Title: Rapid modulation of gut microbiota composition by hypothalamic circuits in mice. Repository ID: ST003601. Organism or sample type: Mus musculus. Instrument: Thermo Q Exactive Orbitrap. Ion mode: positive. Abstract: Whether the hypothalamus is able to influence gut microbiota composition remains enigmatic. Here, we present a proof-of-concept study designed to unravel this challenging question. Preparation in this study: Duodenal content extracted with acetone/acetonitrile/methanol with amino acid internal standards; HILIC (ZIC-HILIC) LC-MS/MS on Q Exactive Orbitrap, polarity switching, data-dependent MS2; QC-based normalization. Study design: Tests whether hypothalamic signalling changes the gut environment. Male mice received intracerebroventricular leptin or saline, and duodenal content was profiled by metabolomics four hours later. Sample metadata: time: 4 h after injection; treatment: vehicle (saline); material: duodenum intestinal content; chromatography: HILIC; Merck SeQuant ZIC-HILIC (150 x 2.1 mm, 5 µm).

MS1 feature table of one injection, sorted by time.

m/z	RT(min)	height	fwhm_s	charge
533.305	16.94	1.3e5	13	-
167.081	16.94	9.1e4	19	-
209.103	16.94	7.8e4	19	-
183.113	16.94	7.6e4	23	-
228.171	16.94	6.0e4	23	-
288.666	16.94	5.9e4	13	-
438.234	17.00	1.7e5	16	-
375.234	17.00	1.4e5	13	-
462.267	17.00	1.1e5	13	-
363.223	17.05	3.4e5	16	-
191.077	17.05	2.0e5	23	-
346.208	17.05	1.9e5	10	-
310.176	17.05	1.6e5	13	-
400.230	17.05	8.5e4	16	-
236.176	17.05	7.8e4	13	-
77.036	17.05	4.7e4	149	-
93.065	17.05	4.6e4	23	-
159.124	17.05	3.8e4	126	-
246.181	17.11	1.6e6	13	1
137.046	17.11	1.5e6	23	-
185.128	17.11	1.4e6	16	2
136.048	17.11	8.8e5	87	1
123.055	17.11	8.3e5	71	-
62.060	17.11	5.9e5	382	-
369.249	17.11	5.5e5	16	1
114.063	17.11	4.6e5	71	-
173.128	17.11	2.5e5	23	-
361.219	17.11	1.9e5	13	-
650.382	17.11	1.9e5	19	2
110.060	17.11	1.5e5	35	-
114.099	17.11	1.5e5	48	-
360.224	17.11	1.4e5	13	-
81.042	17.11	1.1e5	139	-
103.123	17.11	7.4e4	13	-
171.113	17.11	6.9e4	58	-
506.301	17.11	6.1e4	13	-
115.072	17.11	5.4e4	39	-
184.108	17.11	5.0e4	61	-
399.144	17.11	4.9e4	19	-
174.128	17.11	3.9e4	93	-
158.092	17.11	3.6e4	49	-
227.125	17.16	8.7e5	126	1
114.063	17.16	4.6e5	13	-
329.193	17.16	4.6e5	19	-
290.182	17.16	4.5e5	16	-
475.241	17.16	4.4e5	13	1
83.058	17.16	3.9e5	52	-
257.124	17.16	3.2e5	16	-
123.594	17.16	3.1e5	13	-
205.155	17.16	1.9e5	16	-
430.266	17.16	1.6e5	16	-
129.074	17.16	1.5e5	55	-
241.129	17.16	1.5e5	13	-
114.033	17.16	1.4e5	19	-
625.826	17.16	8.0e4	16	-
156.102	17.16	5.4e4	158	-
189.102	17.16	4.2e4	338	-
319.197	17.27	3.6e5	16	-
114.070	17.27	3.3e5	87	-
246.156	17.32	1.2e6	13	-
115.087	17.32	6.6e5	32	1
260.197	17.32	3.7e5	16	-
187.144	17.32	1.9e5	16	-
177.061	17.32	1.4e5	13	-
233.022	17.32	9.5e4	13	-
386.214	17.32	8.0e4	13	-
315.202	17.37	4.3e5	19	1
317.193	17.37	4.2e5	13	-
338.182	17.37	3.5e5	13	-
244.165	17.37	2.2e5	16	-
303.177	17.37	1.4e5	13	-
120.095	17.37	1.1e5	226	-
402.235	17.37	7.0e4	16	-
168.113	17.37	6.3e4	29	-
337.184	17.37	5.9e4	13	-
145.097	17.37	4.6e4	61	-
262.176	17.43	1.5e5	16	-
359.203	17.43	7.8e4	13	-
104.071	17.48	1.7e6	20	1
120.081	17.48	1.7e6	19	-
137.046	17.48	1.5e6	26	1
156.072	17.48	1.0e6	13	-
176.113	17.48	8.1e5	16	-
72.081	17.48	6.4e5	168	-
125.076	17.48	4.8e5	13	-
94.062	17.48	4.2e5	13	-
70.065	17.48	4.0e5	42	-
189.123	17.48	2.9e5	19	-
203.139	17.48	2.8e5	26	-
133.032	17.48	2.8e5	16	-
180.087	17.48	2.2e5	19	-
152.054	17.48	1.8e5	13	-
135.088	17.48	1.7e5	68	-
114.055	17.48	1.5e5	45	-
129.105	17.48	1.2e5	16	-
92.059	17.48	9.9e4	13	-
169.097	17.48	9.5e4	213	-
428.784	17.48	8.6e4	13	-
230.186	17.48	7.3e4	20	-
178.123	17.48	6.1e4	527	-
